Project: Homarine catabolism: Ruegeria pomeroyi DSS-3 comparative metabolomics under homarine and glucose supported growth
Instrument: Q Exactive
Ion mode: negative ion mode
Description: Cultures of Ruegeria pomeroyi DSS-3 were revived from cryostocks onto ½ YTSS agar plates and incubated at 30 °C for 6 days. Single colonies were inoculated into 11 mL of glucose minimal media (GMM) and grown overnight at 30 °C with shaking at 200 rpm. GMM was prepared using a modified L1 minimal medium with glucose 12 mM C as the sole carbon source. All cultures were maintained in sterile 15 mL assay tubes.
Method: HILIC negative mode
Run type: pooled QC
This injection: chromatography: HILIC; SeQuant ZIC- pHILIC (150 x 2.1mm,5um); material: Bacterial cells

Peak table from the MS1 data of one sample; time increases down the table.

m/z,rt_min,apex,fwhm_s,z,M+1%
199.0620,19.35,4.0e4,10,-,-
90.0085,19.36,1.4e5,19,-,-
161.0459,19.36,1.1e5,20,-,-
205.0726,19.36,5.4e4,20,-,-
159.0303,19.36,4.0e4,9,-,-
73.0157,19.36,3.9e4,14,-,-
122.0348,19.38,4.0e5,24,-,-
88.0028,19.38,1.6e5,212,-,-
166.0613,19.38,1.2e5,21,-,-
89.0133,19.38,6.6e4,13,-,-
160.0620,19.38,6.6e4,8,-,-
200.0572,19.38,6.0e4,8,-,-
204.0886,19.38,5.8e4,23,-,-
185.0824,19.38,5.7e4,17,-,-
225.0891,19.38,5.4e4,15,-,-
232.0836,19.38,5.0e4,11,-,-
200.0936,19.38,4.9e4,26,-,-
115.0137,19.38,4.9e4,18,-,-
132.0193,19.38,4.5e4,15,-,-
169.0511,19.38,4.3e4,15,-,-
196.0623,19.38,3.8e4,11,-,-
95.0602,19.38,3.8e4,12,-,-
61.0166,19.39,1.8e5,6,-,-
284.2677,19.39,5.1e4,83,-,-
147.0302,19.41,4.6e4,15,-,-
115.0501,19.43,4.6e4,29,-,-
185.0461,19.43,4.5e4,11,-,-
76.0027,19.44,7.8e4,13,-,-
100.0028,19.44,6.0e4,25,-,-
164.9831,19.44,5.0e4,99,-,-
138.9865,19.44,3.7e4,36,-,-
77.9683,19.46,3.9e4,19,-,-
84.9894,19.49,4.6e4,154,-,-
94.0034,19.51,6.8e4,18,-,-
156.0558,19.51,5.4e4,20,-,-
119.0351,19.51,4.2e4,8,-,-
107.0368,19.51,3.8e4,11,-,-
176.0820,19.51,3.8e4,27,-,-
117.0447,19.54,4.3e4,18,-,-
61.0087,19.61,7.3e4,13,-,-
156.9955,19.61,4.0e4,16,-,-
61.0164,19.64,2.0e5,9,-,-
71.0125,19.64,4.1e4,14,-,-
72.0078,19.66,6.1e4,53,-,-
188.0571,19.72,3.7e4,18,-,-
168.0406,19.77,5.7e4,21,-,-
107.0368,19.77,4.5e4,16,-,-
61.0261,19.77,4.4e4,18,-,-
66.0085,19.79,2.6e5,5,-,-
146.0350,19.79,8.6e4,14,-,-
112.0392,19.79,6.7e4,20,-,-
161.0824,19.79,5.8e4,18,-,-
76.0027,19.79,5.3e4,34,-,-
165.0185,19.79,4.0e4,55,-,-
226.9123,19.80,4.5e4,21,-,-
228.0696,19.80,4.3e4,15,-,-
129.0546,19.80,4.2e4,17,-,-
276.9317,19.84,8.1e4,48,-,-
165.0405,19.84,4.0e4,15,-,-
85.0395,19.89,4.2e4,34,-,-
176.0458,19.89,4.2e4,22,-,-
135.0189,19.89,4.0e4,22,-,-
61.0165,19.90,1.7e5,8,-,-
61.0027,19.90,8.4e4,15,-,-
61.0263,19.90,4.4e4,13,-,-
104.0241,19.90,4.2e4,29,-,-
74.9922,19.92,5.8e4,7,-,-
122.0348,19.95,3.1e5,35,-,-
133.0508,19.95,1.9e5,20,-,-
151.0616,19.95,5.5e4,16,-,-
160.0620,19.95,5.0e4,38,-,-
210.0780,19.95,4.3e4,31,-,-
61.0368,19.95,3.9e4,8,-,-
156.0558,19.97,5.5e4,15,-,-
155.0453,19.97,4.1e4,13,-,-
74.9924,19.98,4.9e4,18,-,-
61.0086,20.02,6.8e4,27,-,-
158.0463,20.02,5.4e4,39,-,-
135.0301,20.03,4.0e4,10,-,-
61.0167,20.07,2.1e5,7,-,-
61.0266,20.07,4.0e4,12,-,-
61.0366,20.12,3.8e4,9,-,-
61.0172,20.15,1.1e5,6,-,-
280.9032,20.15,4.2e4,29,-,-
61.0086,20.20,7.2e4,6,-,-
257.9247,20.21,4.6e4,35,-,-
220.9358,20.23,7.2e4,14,-,-
118.0079,20.23,3.9e4,15,-,-
152.0344,20.23,3.8e4,13,-,-
76.0027,20.25,7.7e4,16,-,-
193.0724,20.25,6.2e4,95,-,-
100.9449,20.25,4.7e4,9,-,-
197.9573,20.25,4.6e4,64,-,-
203.0933,20.25,4.2e4,39,-,-
162.0776,20.25,4.1e4,31,-,-
177.0410,20.25,3.9e4,18,-,-
92.0322,20.25,3.9e4,23,-,-
132.0193,20.25,3.7e4,17,-,-
65.0132,20.28,4.0e5,12,-,-
69.0081,20.28,1.1e5,44,-,-
94.0034,20.28,7.1e4,16,-,-
160.0620,20.28,5.6e4,28,-,-
61.0258,20.28,4.3e4,34,-,-
194.9393,20.30,4.4e4,39,-,-
140.0454,20.31,1.1e5,38,-,-
320.8956,20.31,7.0e4,27,-,-
158.0715,20.31,4.8e4,24,-,-
161.0824,20.31,4.6e4,27,-,-
162.0300,20.31,4.5e4,15,-,-
188.9389,20.31,4.1e4,5,-,-
174.0777,20.31,3.9e4,14,-,-
200.0572,20.31,3.8e4,11,-,-
122.0348,20.36,3.1e5,12,-,-
121.0508,20.36,2.6e5,16,-,-
66.0085,20.36,2.5e5,12,-,-
84.0191,20.36,6.8e4,14,-,-
151.0615,20.36,5.3e4,18,-,-
204.0885,20.36,3.9e4,13,-,-
76.9868,20.38,7.6e4,17,-,-
117.0909,20.38,4.2e4,47,-,-
94.9918,20.44,2.3e5,88,-,-
61.0269,20.44,4.4e4,23,-,-
158.0351,20.44,3.8e4,12,-,-
107.0431,20.46,1.7e5,5,-,-
225.0890,20.46,4.0e4,16,-,-
228.0887,20.49,6.5e4,16,-,-
210.0781,20.49,4.9e4,24,-,-
156.0557,20.49,4.7e4,14,-,-
61.0167,20.50,1.7e5,9,-,-
138.9866,20.50,4.0e4,6,-,-
173.1036,20.57,9.9e4,26,-,-
135.0301,20.57,4.2e4,8,-,-
118.9409,20.59,2.6e5,5,-,-
100.9844,20.59,2.2e5,445,-,-
98.9478,20.59,1.8e5,4,-,-
116.9273,20.59,1.8e5,5,-,-
156.9956,20.59,9.1e4,4,-,-
76.0027,20.59,5.6e4,9,-,-
74.9925,20.59,5.4e4,40,-,-
228.0696,20.59,5.3e4,18,-,-
237.1242,20.59,5.2e4,50,-,-
165.0184,20.59,5.0e4,18,-,-
98.9647,20.59,4.2e4,6,-,-
80.0105,20.60,7.0e4,20,-,-
61.0087,20.60,6.7e4,16,-,-
172.9695,20.60,4.1e4,26,-,-
158.0463,20.60,3.9e4,11,-,-
61.0169,20.62,1.7e5,4,-,-
138.0923,20.62,6.5e4,32,-,-
183.1119,20.63,4.0e5,29,-,-
147.0302,20.63,4.6e4,9,-,-
284.2677,20.65,3.9e4,16,-,-
61.0366,20.66,5.2e4,10,-,-
210.0589,20.68,8.8e4,22,-,-
205.0942,20.68,6.3e4,21,-,-
112.9844,20.70,3.6e5,395,-,-
129.0546,20.70,4.3e4,121,-,-
262.9072,20.73,3.9e4,13,-,-
61.0088,20.74,6.5e4,10,-,-
197.9572,20.78,4.5e4,19,-,-
61.0367,20.79,4.4e4,11,-,-
120.0555,20.81,3.7e5,15,-,-
105.0445,20.81,3.3e5,10,-,-
118.0399,20.81,3.2e5,38,-,-
61.0169,20.81,2.5e5,5,-,-
107.0432,20.81,1.9e5,19,-,-
168.0768,20.81,4.8e4,7,-,-
196.0622,20.81,4.7e4,42,-,-
165.0406,20.81,4.1e4,39,-,-
61.0041,20.82,4.5e4,11,-,-
156.0406,20.84,3.8e4,16,-,-
283.6295,20.84,3.7e4,17,-,-
137.0345,20.86,1.4e5,21,-,-
113.0344,20.86,1.2e5,15,-,-
137.0458,20.86,1.2e5,6,-,-
135.0302,20.86,1.1e5,12,-,-
76.0027,20.86,1.1e5,9,-,-
61.0358,20.86,1.1e5,23,-,-
183.0668,20.86,6.5e4,17,-,-
232.0836,20.86,6.1e4,10,-,-
147.0302,20.86,5.6e4,16,-,-
162.0776,20.86,5.2e4,11,-,-
199.0732,20.86,4.9e4,22,-,-
137.0540,20.86,4.9e4,9,-,-
117.0446,20.86,4.8e4,43,-,-
141.0659,20.86,4.8e4,35,-,-
226.9097,20.86,4.6e4,143,-,-
153.0296,20.86,4.4e4,19,-,-
215.0682,20.86,3.9e4,10,-,-
169.0510,20.89,4.5e4,12,-,-
230.1044,20.89,4.1e4,8,-,-
173.9566,20.89,4.0e4,19,-,-
176.0570,20.89,3.8e4,7,-,-
164.0650,20.89,3.7e4,6,-,-
111.0188,20.92,2.0e5,13,-,-
126.0296,20.92,6.9e4,33,-,-
61.0087,20.92,6.2e4,13,-,-
146.0349,20.93,1.2e5,69,-,-
174.0664,20.93,9.3e4,10,-,-
200.0937,20.93,6.3e4,15,-,-
